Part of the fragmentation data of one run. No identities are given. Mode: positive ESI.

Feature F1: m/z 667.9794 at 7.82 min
{"ions": {"99.0762": 22, "101.0714": 24, "117.0906": 62, "118.0958": 27, "175.1324": 39, "215.1456": 100, "233.1666": 22, "244.1668": 78, "261.1170": 24, "273.1900": 34, "339.3308": 19, "360.2450": 20, "365.1383": 21, "506.3323": 22, "508.2995": 20, "563.3882": 31, "617.0637": 20, "632.7532": 29, "635.5124": 20, "659.4557": 43, "664.4560": 37, "665.4152": 60, "665.4671": 53, "666.4059": 23, "667.9741": 65}}

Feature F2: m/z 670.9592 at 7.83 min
{"ions": {"115.0778": 4, "117.0907": 13, "125.0799": 2, "175.1402": 4, "177.1099": 2, "186.1192": 4, "198.1275": 3, "215.0882": 2, "215.1444": 10, "216.1529": 3, "233.1702": 2, "244.1680": 5, "261.1770": 2, "273.1828": 6, "283.1282": 3, "302.2202": 2, "313.1985": 3, "313.2751": 4, "360.7467": 4, "365.1371": 4, "389.2563": 3, "423.7454": 3, "430.2944": 4, "563.3774": 4, "621.4135": 3, "659.4659": 5, "667.5079": 3, "667.9829": 12, "668.3781": 2, "668.5015": 9, "670.9603": 100}}

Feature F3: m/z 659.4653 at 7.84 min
{"ions": {"99.0812": 21, "117.0919": 100, "123.0488": 16, "133.0782": 16, "149.0586": 19, "175.1308": 45, "186.0797": 13, "186.1231": 82, "215.1424": 48, "233.1784": 17, "235.1680": 16, "244.1665": 23, "245.1721": 13, "273.1868": 27, "277.2157": 12, "301.2069": 12, "302.2120": 25, "313.1968": 19, "314.1966": 15, "343.0908": 11, "359.1520": 13, "387.2315": 13, "389.2408": 22, "390.2736": 12, "445.2453": 12, "447.3067": 26, "487.3140": 15, "505.3121": 12, "563.3864": 14, "569.3695": 19, "603.3963": 23, "621.4254": 12, "656.5252": 21, "657.4535": 40}}

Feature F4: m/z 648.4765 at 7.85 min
{"ions": {"87.0434": 4, "99.0819": 7, "108.0843": 3, "115.0756": 4, "116.0804": 2, "117.0903": 12, "118.0931": 2, "119.0859": 3, "133.1031": 2, "144.9505": 2, "146.1078": 2, "166.1279": 7, "175.1316": 17, "175.9702": 2, "176.1368": 2, "204.1501": 2, "217.0416": 2, "233.1334": 2, "233.1707": 8, "234.1947": 3, "262.2021": 3, "305.1430": 2, "309.2235": 3, "310.1025": 2, "320.2419": 4, "337.1028": 100, "337.1607": 2, "338.1098": 10, "339.1118": 3, "341.2168": 2, "407.8034": 3, "425.3081": 2, "440.7376": 2, "478.5215": 2, "632.4346": 2, "646.4396": 2}}

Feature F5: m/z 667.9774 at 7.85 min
{"ions": {"99.0808": 34, "117.0888": 47, "137.0114": 37, "143.1037": 26, "147.1027": 24, "157.1226": 44, "166.1299": 22, "175.1345": 91, "186.1258": 57, "203.1346": 25, "233.1706": 57, "244.1644": 91, "262.7055": 31, "270.7095": 59, "313.1966": 34, "331.2054": 24, "331.2362": 59, "389.2458": 27, "505.3481": 46, "561.3652": 31, "561.7181": 24, "579.1872": 23, "621.4147": 46, "657.0003": 27, "659.9792": 33, "661.4543": 27, "662.4755": 23, "664.4741": 27, "664.9728": 41, "665.4388": 67, "665.4943": 53, "666.4009": 23, "667.9763": 100}}

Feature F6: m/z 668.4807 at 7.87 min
{"ions": {"117.0918": 100, "118.0927": 27, "143.0815": 27, "175.1320": 84, "186.1203": 41, "215.1449": 29, "244.1636": 62, "255.1639": 27, "270.7064": 56, "273.1852": 65, "302.2085": 52, "325.1891": 34, "337.0972": 29, "345.1081": 30, "365.1480": 50, "366.1382": 47, "371.2322": 44, "389.2532": 61, "429.2861": 30, "430.2892": 39, "447.2876": 49, "451.0658": 29, "485.3688": 29, "501.3166": 29, "563.3651": 55, "564.3752": 52, "621.4243": 35, "658.4657": 27, "659.4594": 42, "665.4345": 93, "665.5024": 78, "666.0101": 27, "666.4263": 89, "666.9524": 37, "668.4768": 93}}

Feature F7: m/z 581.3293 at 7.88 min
{"ions": {"83.0803": 5, "87.0442": 9, "97.0635": 5, "101.0502": 5, "138.1334": 5, "145.0849": 9, "151.0404": 8, "151.1195": 5, "155.1179": 8, "159.0976": 9, "159.1195": 8, "169.1082": 6, "182.1261": 5, "207.0957": 5, "243.1601": 5, "251.1782": 6, "261.1861": 5, "269.0327": 8, "339.2471": 5, "343.2170": 5, "348.2365": 5, "365.1479": 5, "392.3153": 5, "397.2989": 5, "397.3612": 5, "445.3887": 5, "479.2687": 8, "507.2779": 6, "515.3742": 5, "538.6227": 5, "564.3529": 7, "567.3040": 5, "578.3977": 7, "579.3870": 7, "579.4529": 10, "581.3322": 100}}

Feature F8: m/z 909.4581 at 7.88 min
{"ions": {"89.0591": 4, "113.0960": 6, "151.1102": 6, "167.1040": 5, "181.0836": 4, "212.0999": 4, "219.0780": 5, "242.2876": 4, "266.1698": 8, "270.9900": 5, "273.1425": 4, "289.1605": 6, "296.1805": 5, "298.0009": 4, "337.1093": 4, "344.2260": 5, "409.3475": 5, "422.9880": 5, "466.2179": 5, "468.3443": 4, "503.3590": 4, "505.3397": 5, "537.3047": 5, "537.5305": 5, "594.2890": 4, "595.3475": 100, "596.3488": 21, "637.2383": 6, "674.4641": 4, "693.8400": 4, "766.4512": 4, "863.5592": 7, "867.0192": 4, "877.5988": 5, "905.6208": 5, "907.6237": 4}}

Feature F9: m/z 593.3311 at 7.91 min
{"ions": {"81.0674": 4, "117.0895": 4, "124.1176": 4, "167.1420": 5, "185.1088": 4, "245.2299": 4, "279.1991": 6, "292.2501": 4, "294.1780": 10, "309.1658": 4, "310.3156": 16, "312.3416": 5, "337.1068": 4, "373.2845": 4, "375.9698": 4, "391.2119": 8, "417.3410": 4, "444.2357": 4, "481.1932": 8, "482.1904": 4, "483.4046": 4, "494.3602": 4, "500.2953": 5, "537.1747": 7, "537.2729": 9, "538.2758": 8, "539.2851": 6, "540.2513": 4, "551.3793": 4, "557.4792": 4, "585.5028": 6, "590.4510": 5, "590.5889": 4, "591.3702": 6, "591.4233": 12, "593.3281": 100}}

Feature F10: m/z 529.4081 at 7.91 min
{"ions": {"115.0420": 4, "123.1139": 4, "149.1308": 5, "162.1312": 5, "175.1179": 5, "175.1454": 7, "176.1368": 7, "177.1619": 6, "180.0925": 6, "189.1601": 9, "201.1657": 6, "215.0940": 6, "215.1772": 6, "223.0786": 6, "231.1758": 4, "241.1928": 4, "269.1313": 4, "274.1736": 4, "278.1628": 4, "302.2081": 5, "327.1772": 5, "347.2496": 5, "383.2052": 5, "384.7448": 4, "413.3369": 9, "414.3480": 6, "439.2651": 5, "455.4090": 5, "486.1415": 4, "506.3426": 8, "513.4042": 6, "513.4334": 6, "527.3156": 5, "527.3900": 11, "527.4408": 9, "529.4088": 100}}

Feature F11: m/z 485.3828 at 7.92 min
{"ions": {"81.0667": 2, "95.0379": 2, "99.0603": 2, "99.1185": 2, "101.0674": 2, "117.9589": 2, "125.1338": 3, "139.0773": 2, "144.1396": 2, "157.0153": 2, "163.0707": 2, "168.1108": 5, "177.1402": 2, "215.1454": 2, "223.1356": 3, "226.1769": 2, "226.9085": 2, "233.1582": 1, "283.1753": 2, "314.2840": 3, "322.2132": 1, "388.3642": 1, "419.3828": 2, "427.3735": 2, "435.7395": 2, "449.3577": 2, "460.7430": 2, "466.3408": 4, "466.3871": 2, "467.2089": 2, "469.3820": 3, "482.3828": 2, "482.5013": 2, "483.2980": 2, "483.3382": 8, "485.3804": 100}}

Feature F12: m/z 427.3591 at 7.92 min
{"ions": {"95.0872": 9, "97.1028": 7, "105.0682": 5, "109.1036": 5, "110.0965": 7, "111.1180": 6, "121.1008": 11, "123.0811": 6, "125.0595": 5, "133.0618": 6, "135.1146": 11, "142.9471": 6, "149.1348": 18, "153.0916": 6, "155.1471": 8, "164.1471": 7, "181.1241": 8, "186.1210": 6, "201.1296": 11, "203.1756": 11, "204.1871": 8, "209.1520": 10, "226.1443": 8, "227.1840": 6, "233.2171": 10, "245.1979": 8, "250.1806": 6, "259.0296": 6, "267.2161": 6, "315.1304": 6, "344.2684": 6, "349.3514": 6, "411.3940": 5, "425.3059": 6, "425.3371": 12, "427.3619": 100}}

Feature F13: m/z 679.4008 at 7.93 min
{"ions": {"89.0622": 5, "99.0847": 5, "108.0864": 4, "117.0941": 13, "137.1086": 9, "166.1208": 6, "189.1687": 6, "191.9671": 4, "216.1302": 5, "223.0587": 4, "233.9063": 5, "237.0842": 4, "263.9205": 5, "335.1737": 8, "337.1042": 68, "338.1083": 14, "365.0811": 8, "365.1358": 100, "366.1403": 24, "377.2660": 4, "396.8798": 5, "435.2031": 5, "437.3457": 7, "448.9082": 4, "519.3169": 4, "537.3796": 5, "565.3911": 5, "567.2856": 6, "632.4114": 5, "673.9554": 5, "675.4004": 4, "676.4509": 10, "676.9422": 8, "677.4159": 22, "677.4590": 15, "679.4012": 61}}

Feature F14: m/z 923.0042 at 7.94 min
{"ions": {"185.9487": 4, "229.9210": 13, "232.9236": 3, "236.9613": 3, "245.9377": 5, "246.9199": 4, "247.9317": 18, "248.9125": 5, "250.9160": 6, "256.9653": 4, "259.9366": 3, "317.9401": 3, "319.9347": 6, "320.9169": 4, "321.9289": 22, "339.9403": 9, "341.9359": 5, "413.9318": 4, "431.9509": 6, "433.9476": 6, "451.9517": 5, "453.9460": 12, "543.9642": 6, "545.9486": 7, "563.9623": 5, "565.9631": 19, "568.9660": 3, "655.9753": 3, "675.9819": 8, "677.9796": 46, "678.9654": 8, "769.9830": 3, "789.9893": 60, "790.9903": 13, "791.9913": 4, "923.0114": 100}}

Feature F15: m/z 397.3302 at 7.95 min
{"ions": {"105.0729": 7, "121.1060": 4, "133.1019": 7, "147.1224": 3, "148.1144": 4, "152.0454": 4, "153.0182": 4, "173.0944": 9, "213.1685": 4, "222.8845": 3, "225.0696": 3, "235.2353": 4, "270.2036": 3, "297.2373": 5, "337.1167": 16, "339.0480": 3, "349.3165": 4, "378.3834": 5, "379.3154": 3, "380.3396": 3, "381.3133": 4, "394.3522": 3, "395.3315": 4, "395.3721": 11, "397.3279": 100}}

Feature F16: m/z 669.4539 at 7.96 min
{"ions": {"81.0297": 8, "99.0488": 10, "119.0862": 8, "133.0887": 10, "143.1098": 9, "151.0037": 9, "191.0374": 9, "195.1363": 8, "197.0084": 15, "202.1141": 8, "215.1493": 9, "255.1269": 8, "257.2412": 10, "264.1804": 8, "281.1470": 13, "311.2985": 12, "326.2014": 8, "333.3040": 8, "357.2871": 8, "365.1339": 14, "389.7816": 9, "412.3637": 10, "421.3451": 10, "648.1215": 10, "651.4868": 8, "659.4927": 8, "665.9344": 10, "666.3976": 11, "666.4988": 10, "666.9814": 26, "667.3973": 10, "667.4442": 20, "667.4855": 21, "667.5821": 10, "667.6346": 14, "669.4499": 100}}

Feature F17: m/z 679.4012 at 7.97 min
{"ions": {"102.0745": 3, "106.0842": 3, "108.0788": 4, "109.0674": 3, "115.0752": 3, "117.0922": 14, "159.1180": 3, "166.1219": 3, "175.1324": 9, "177.0777": 3, "177.1111": 3, "204.1466": 8, "215.1833": 3, "217.1835": 3, "233.1799": 6, "282.0307": 3, "302.0885": 4, "326.2852": 3, "337.1021": 33, "338.1108": 8, "349.2437": 4, "352.2315": 3, "355.2627": 4, "365.0842": 3, "365.1351": 100, "366.1384": 28, "367.2566": 3, "437.3420": 8, "450.2403": 3, "494.2409": 3, "632.8618": 3, "663.4742": 4, "676.3777": 4, "676.4879": 3, "677.4127": 10, "679.4084": 57}}

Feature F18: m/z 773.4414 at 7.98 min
{"ions": {"117.0913": 1, "175.9866": 1, "184.0648": 1, "188.9140": 2, "260.2441": 2, "291.2207": 1, "331.0859": 1, "336.9200": 1, "337.1069": 27, "338.1048": 6, "407.3936": 2, "431.1045": 1, "433.3427": 1, "437.2303": 2, "458.8968": 2, "459.3236": 100, "460.3293": 31, "461.3308": 9, "462.3454": 3, "463.3315": 2, "476.3797": 1, "477.3331": 2, "478.3191": 3, "637.3013": 1, "674.3254": 1, "696.0902": 2, "714.5497": 1, "750.0172": 1, "754.5548": 2, "769.3414": 1, "769.5309": 2, "770.2324": 1, "770.5293": 2, "771.4372": 1, "771.5571": 1, "773.4402": 3}}

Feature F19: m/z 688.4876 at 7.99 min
{"ions": {"82.0346": 13, "87.0464": 28, "97.1009": 14, "99.0812": 28, "117.0900": 100, "151.0051": 24, "159.1402": 13, "169.0158": 24, "175.1331": 64, "178.9995": 17, "186.1267": 38, "215.0166": 14, "233.1778": 32, "244.1643": 25, "262.2368": 15, "273.1806": 19, "291.2122": 26, "331.2420": 17, "337.1030": 18, "349.2522": 16, "367.2736": 15, "389.2555": 12, "423.1948": 14, "445.2780": 14, "479.2558": 23, "497.2758": 33, "498.2702": 13, "499.2163": 13, "524.3721": 13, "621.4417": 13, "633.2932": 24, "634.3213": 16, "664.4926": 16, "685.4697": 42, "686.4250": 15, "686.5214": 25}}

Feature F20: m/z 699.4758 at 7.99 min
{"ions": {"89.0583": 2, "99.0802": 4, "117.0867": 9, "135.1213": 2, "175.1323": 11, "186.1172": 4, "191.1038": 4, "207.0645": 2, "215.1478": 4, "229.0439": 2, "273.1858": 3, "281.1721": 3, "302.2096": 3, "331.2333": 6, "334.1728": 3, "360.2536": 3, "365.1311": 5, "401.2250": 6, "460.3246": 5, "500.1809": 2, "540.4730": 5, "581.3397": 2, "669.4793": 3, "688.4806": 3, "689.4929": 2, "696.9969": 19, "697.5029": 13, "697.9628": 3, "699.4800": 100}}

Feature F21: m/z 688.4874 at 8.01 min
{"ions": {"81.0302": 31, "97.0639": 16, "117.0910": 100, "118.0944": 14, "157.1054": 20, "175.1325": 86, "176.1363": 32, "186.1237": 70, "215.1445": 70, "233.1769": 29, "234.1672": 13, "244.1677": 46, "273.1829": 31, "274.1943": 25, "291.2235": 11, "302.2089": 19, "311.2144": 15, "363.2827": 14, "373.1567": 15, "389.2596": 16, "389.2824": 18, "395.3714": 13, "429.2931": 15, "447.2922": 20, "448.2884": 14, "497.2719": 21, "503.3268": 12, "505.3534": 18, "595.3087": 12, "621.4308": 25, "679.4543": 30, "685.4213": 22, "685.4643": 14, "686.5078": 15}}

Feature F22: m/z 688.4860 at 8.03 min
{"ions": {"81.0297": 13, "87.0453": 10, "99.0809": 15, "117.0914": 100, "157.1019": 9, "157.1209": 10, "175.1317": 62, "176.1363": 7, "186.1237": 49, "187.1298": 7, "204.1565": 8, "215.1453": 36, "233.1754": 28, "244.1686": 30, "270.7065": 13, "273.1687": 9, "313.1961": 25, "331.2306": 16, "371.2435": 17, "389.2478": 7, "389.2729": 8, "447.2905": 10, "448.3109": 11, "505.3402": 17, "564.3818": 8, "621.4240": 12, "623.4178": 7, "679.4652": 9, "685.4229": 9, "685.4882": 9, "686.4603": 8}}

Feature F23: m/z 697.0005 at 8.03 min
{"ions": {"101.0681": 14, "101.0982": 14, "117.0910": 43, "120.8995": 16, "213.1089": 18, "215.1468": 26, "244.1643": 27, "255.1599": 15, "267.1256": 13, "269.1768": 11, "270.7134": 17, "273.1870": 19, "302.2045": 14, "313.2078": 28, "331.2031": 16, "353.1590": 12, "367.1386": 12, "371.2409": 15, "447.2995": 15, "535.5532": 14, "563.3849": 13, "574.9109": 12, "670.5044": 12, "677.4814": 12, "688.4734": 20, "688.9805": 17, "694.4983": 18, "695.0212": 24, "695.4832": 31, "697.0007": 100}}

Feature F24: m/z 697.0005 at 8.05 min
{"ions": {"117.0882": 72, "157.1214": 25, "175.1333": 86, "194.0997": 22, "215.1474": 42, "227.1284": 22, "233.1723": 55, "239.0152": 25, "242.1853": 25, "244.1679": 49, "273.1896": 49, "291.2155": 21, "302.2036": 41, "311.2671": 25, "311.2978": 37, "313.1990": 33, "338.1067": 23, "371.2409": 23, "389.2471": 36, "447.2971": 23, "460.3413": 21, "505.3178": 31, "505.3578": 32, "534.4224": 31, "558.3654": 24, "563.3846": 27, "679.4719": 29, "681.4981": 22, "688.4981": 27, "688.9855": 22, "694.4785": 21, "695.4733": 36, "697.0048": 100}}

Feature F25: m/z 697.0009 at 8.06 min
{"ions": {"117.0904": 70, "120.0929": 19, "143.1066": 23, "157.1258": 25, "166.1307": 19, "175.1336": 32, "186.1245": 35, "233.1769": 41, "242.2867": 23, "244.1684": 47, "273.1830": 36, "302.2073": 27, "309.2295": 19, "328.7504": 28, "331.2050": 43, "337.1080": 30, "349.2588": 20, "380.3878": 21, "389.2442": 32, "399.2272": 21, "429.2873": 21, "447.2894": 24, "489.5648": 20, "505.3409": 33, "574.7613": 23, "618.6854": 20, "621.4354": 20, "648.5439": 19, "649.0641": 19, "680.4546": 31, "692.1256": 21, "693.4400": 22, "694.2015": 20, "694.4410": 21, "695.4492": 28, "697.0004": 100}}

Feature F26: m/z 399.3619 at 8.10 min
{"ions": {"85.0987": 15, "87.0415": 17, "97.1114": 20, "109.1048": 19, "135.1084": 19, "151.1488": 17, "157.1094": 14, "159.1101": 26, "161.1357": 57, "163.0754": 24, "168.0922": 16, "171.1016": 16, "172.1357": 19, "173.1309": 35, "174.1309": 24, "175.1136": 21, "177.1238": 22, "185.1458": 30, "191.1447": 24, "196.1181": 14, "199.1581": 17, "200.1535": 24, "202.1610": 17, "205.2009": 15, "213.1492": 16, "213.1683": 27, "220.1699": 17, "227.1643": 23, "339.3022": 15, "358.2980": 17, "365.3246": 19, "381.3529": 33, "382.3568": 25, "388.2200": 14, "397.3289": 30, "399.3650": 100}}

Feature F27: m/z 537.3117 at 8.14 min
{"ions": {"91.0505": 3, "101.0646": 3, "117.0822": 2, "151.0755": 3, "160.9956": 3, "169.0876": 3, "170.9529": 2, "171.1172": 2, "181.1945": 4, "182.1144": 2, "195.1133": 3, "208.1016": 3, "211.1380": 3, "253.1584": 4, "253.2141": 2, "256.2355": 3, "265.0640": 3, "281.2953": 5, "282.2791": 20, "283.2526": 3, "283.2793": 6, "284.2532": 3, "294.0547": 3, "299.3052": 5, "310.2987": 2, "367.3181": 2, "419.2467": 2, "461.2660": 3, "476.3145": 3, "479.7198": 3, "517.3961": 5, "534.3756": 6, "534.4236": 7, "534.5576": 3, "535.3922": 14, "537.3098": 100}}

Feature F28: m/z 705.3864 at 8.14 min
{"ions": {"83.0837": 6, "115.8415": 7, "117.0690": 9, "117.0927": 11, "131.0858": 6, "145.0999": 7, "157.1036": 12, "175.1295": 15, "188.0765": 7, "204.1521": 9, "215.1766": 9, "233.1731": 17, "262.2020": 9, "281.1167": 7, "337.1028": 9, "356.3051": 6, "361.1193": 6, "365.1397": 45, "384.3252": 23, "385.3261": 17, "401.3483": 16, "402.3601": 7, "447.2037": 13, "448.1992": 8, "476.2389": 9, "629.6649": 6, "665.5975": 23, "666.5961": 26, "667.6048": 6, "684.6279": 8, "702.4971": 14, "702.6295": 9, "702.9559": 10, "703.4944": 17, "703.6370": 10, "705.3827": 100}}

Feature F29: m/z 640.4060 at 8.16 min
{"ions": {"87.0431": 19, "93.0720": 4, "117.0927": 4, "135.0970": 6, "147.1185": 4, "167.1117": 3, "172.2202": 5, "175.1332": 6, "187.1335": 4, "200.1228": 14, "203.1239": 6, "204.1328": 5, "229.1351": 10, "258.1687": 4, "284.2762": 6, "287.1700": 5, "313.2806": 6, "317.1568": 5, "317.2110": 4, "323.7348": 3, "349.0354": 4, "369.2372": 7, "418.2362": 5, "427.2749": 4, "475.2872": 4, "533.3280": 4, "617.9227": 5, "635.6997": 4, "636.8061": 3, "637.4503": 7, "637.9261": 18, "638.4413": 25, "640.4114": 100}}

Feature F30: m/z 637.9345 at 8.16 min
{"ions": {"87.0408": 58, "99.1150": 24, "101.0756": 23, "135.1268": 24, "138.1371": 25, "159.0764": 26, "173.1385": 28, "179.1747": 23, "203.1258": 38, "230.1494": 30, "230.2434": 23, "255.1615": 20, "258.1637": 22, "285.2384": 24, "287.6818": 21, "295.1482": 21, "304.2393": 22, "316.2145": 26, "337.0977": 40, "417.2412": 30, "435.3441": 21, "495.3134": 26, "523.3753": 24, "569.7847": 38, "604.4211": 21, "634.4308": 43, "634.4879": 24, "635.4481": 100, "635.9603": 24, "636.4250": 60, "637.9384": 88}}

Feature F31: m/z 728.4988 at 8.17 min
{"ions": {"81.0303": 3, "81.0703": 2, "101.0945": 3, "117.0924": 6, "119.0937": 2, "173.1381": 2, "175.1305": 4, "205.1030": 2, "215.1482": 5, "215.1723": 2, "227.1446": 2, "233.1709": 2, "244.1661": 3, "255.1541": 2, "273.1844": 4, "302.1949": 2, "302.7090": 2, "331.2439": 3, "339.2878": 2, "357.2754": 4, "365.2013": 2, "414.3071": 5, "447.3007": 3, "504.3190": 2, "505.8554": 2, "563.3732": 2, "685.4346": 2, "724.5992": 6, "724.9871": 3, "725.3976": 5, "725.5967": 2, "725.6232": 2, "726.0258": 16, "726.4031": 2, "726.5209": 10, "728.4998": 100}}

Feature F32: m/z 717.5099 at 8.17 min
{"ions": {"81.0320": 23, "87.0425": 12, "101.0724": 16, "108.0853": 10, "117.0907": 100, "175.0962": 10, "175.1320": 42, "186.1225": 46, "193.0104": 10, "215.1126": 10, "215.1472": 42, "233.1738": 31, "244.1684": 17, "273.1928": 37, "273.6969": 11, "291.2192": 14, "302.2048": 18, "302.7201": 10, "332.2331": 10, "349.2610": 13, "371.2364": 17, "414.3075": 13, "415.3098": 16, "429.3225": 13, "447.2939": 16, "487.3237": 10, "505.3304": 11, "553.3947": 12, "554.4872": 10, "563.3745": 11, "647.4711": 14, "667.3376": 10, "686.6219": 11, "714.4664": 13, "715.4807": 15, "715.5337": 22}}

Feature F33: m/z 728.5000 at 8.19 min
{"ions": {"81.0325": 2, "99.0798": 2, "117.0899": 6, "118.0945": 2, "130.1000": 1, "157.1045": 2, "175.1316": 5, "186.1218": 3, "215.1474": 3, "233.0850": 1, "233.1780": 3, "244.1665": 2, "302.2027": 2, "313.2012": 2, "365.1463": 1, "387.2422": 1, "414.2947": 2, "430.2911": 1, "505.3354": 1, "507.2833": 1, "563.3875": 1, "713.8250": 2, "717.5130": 1, "718.0223": 2, "724.6016": 2, "724.9573": 2, "724.9885": 2, "725.4908": 3, "725.6193": 2, "725.9319": 3, "726.0218": 11, "726.4630": 2, "726.5242": 5, "728.4990": 100}}

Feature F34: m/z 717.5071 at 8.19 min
{"ions": {"81.0312": 16, "117.0902": 100, "118.0924": 10, "157.1032": 15, "175.1309": 37, "176.1357": 7, "186.1249": 44, "214.1407": 9, "215.1454": 17, "233.1748": 27, "235.1595": 9, "244.1663": 55, "245.1628": 8, "273.1865": 19, "291.2204": 8, "302.7149": 8, "303.2142": 9, "313.1928": 7, "349.2596": 8, "389.2502": 10, "414.2994": 10, "445.2929": 7, "447.2986": 8, "465.3436": 8, "487.3170": 9, "505.3482": 8, "563.3752": 9, "621.4261": 7, "677.4289": 9, "714.3814": 8, "715.5242": 11}}

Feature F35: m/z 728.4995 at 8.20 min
{"ions": {"81.0296": 1, "117.0897": 4, "135.1110": 1, "175.1319": 5, "186.1224": 4, "215.1446": 2, "215.1826": 1, "233.1716": 2, "244.1672": 5, "273.1909": 2, "302.2148": 2, "318.8895": 1, "365.1367": 1, "389.2525": 2, "399.8304": 1, "447.2945": 2, "505.3362": 1, "563.3785": 2, "621.4115": 1, "718.0081": 3, "718.5198": 2, "724.9640": 3, "725.4233": 2, "725.4724": 2, "725.5116": 2, "725.5521": 2, "726.0224": 15, "726.1554": 2, "726.5218": 10, "728.4991": 100}}

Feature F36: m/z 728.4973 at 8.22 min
{"ions": {"101.0951": 3, "117.0906": 4, "175.1331": 3, "186.1239": 4, "215.1433": 4, "227.1237": 1, "233.1721": 2, "243.1161": 1, "271.1478": 1, "273.1904": 4, "291.2126": 2, "297.2032": 1, "302.2103": 2, "313.2001": 2, "337.0973": 2, "389.2473": 3, "447.2903": 1, "461.3350": 2, "503.3280": 1, "506.3495": 1, "621.4131": 4, "679.4503": 2, "680.4555": 2, "717.5164": 2, "718.9335": 1, "724.9927": 3, "725.4418": 1, "725.4956": 2, "726.0203": 13, "726.5183": 7, "726.5652": 2, "728.4998": 100}}

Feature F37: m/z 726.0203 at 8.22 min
{"ions": {"101.0986": 9, "117.0906": 48, "146.1132": 11, "157.1268": 11, "175.1310": 21, "186.1244": 23, "215.1428": 11, "233.1752": 34, "244.1652": 53, "273.1875": 12, "302.7061": 15, "331.2126": 12, "389.2498": 12, "389.7718": 9, "447.3002": 17, "506.3453": 9, "563.3802": 13, "715.0173": 9, "717.5168": 21, "722.4556": 9, "722.5026": 18, "722.5868": 14, "723.3934": 67, "723.5510": 30, "723.6037": 24, "724.3906": 29, "724.4640": 22, "726.0233": 100}}

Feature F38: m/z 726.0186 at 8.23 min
{"ions": {"99.0780": 12, "117.0901": 52, "157.1029": 32, "175.1392": 18, "186.1275": 11, "215.1474": 24, "245.1787": 10, "273.1860": 24, "291.2268": 22, "302.2089": 28, "302.7072": 20, "331.2268": 14, "337.1077": 15, "371.2458": 10, "389.2612": 21, "447.2931": 23, "505.3399": 18, "563.3773": 32, "564.3911": 18, "621.4230": 28, "667.3281": 20, "679.4556": 28, "716.0328": 13, "717.5010": 31, "718.0112": 42, "719.0327": 13, "722.5889": 50, "723.3899": 100, "723.6021": 29, "724.0355": 13, "724.3995": 38, "724.4694": 21, "726.0172": 95}}

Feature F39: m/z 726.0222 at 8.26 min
{"ions": {"99.0804": 9, "115.0721": 9, "117.0898": 26, "139.1102": 7, "175.1327": 23, "186.1228": 13, "187.1444": 6, "215.1477": 25, "233.1783": 15, "244.1679": 13, "255.1500": 7, "273.1830": 7, "302.7191": 7, "331.7350": 8, "337.1002": 14, "399.2102": 6, "447.2931": 11, "448.2766": 7, "505.3412": 14, "563.3651": 8, "599.4123": 10, "611.2621": 9, "621.4189": 9, "667.3240": 10, "668.3363": 9, "679.4624": 9, "685.4285": 13, "717.5051": 13, "718.0031": 7, "722.5814": 7, "723.2835": 7, "723.3956": 100, "723.5084": 8, "724.4032": 29, "724.4816": 17, "726.0273": 48}}

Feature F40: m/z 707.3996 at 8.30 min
{"ions": {"117.0897": 8, "166.1281": 3, "175.1331": 6, "200.1504": 2, "204.1565": 3, "215.1655": 2, "233.1698": 6, "249.0045": 1, "261.9862": 2, "262.1909": 1, "291.2157": 2, "291.7218": 2, "337.1067": 16, "338.1075": 4, "363.1730": 2, "365.1320": 11, "366.1376": 3, "367.1287": 1, "407.3029": 2, "423.2538": 1, "425.3315": 1, "427.1609": 2, "437.1648": 2, "477.2178": 2, "549.2684": 1, "595.2590": 2, "651.3312": 9, "652.3365": 2, "703.5909": 1, "704.4751": 3, "704.5284": 2, "704.9770": 2, "705.3666": 2, "705.4197": 4, "705.4955": 2, "707.3984": 100}}

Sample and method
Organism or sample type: Homo sapiens
Instrument: maXis
Preparation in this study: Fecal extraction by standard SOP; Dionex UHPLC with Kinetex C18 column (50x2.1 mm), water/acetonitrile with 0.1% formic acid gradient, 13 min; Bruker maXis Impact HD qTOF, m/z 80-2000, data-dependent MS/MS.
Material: feces
Study: Danone fermentation study
Tags: fecal, fermentation, fermented foods
Repository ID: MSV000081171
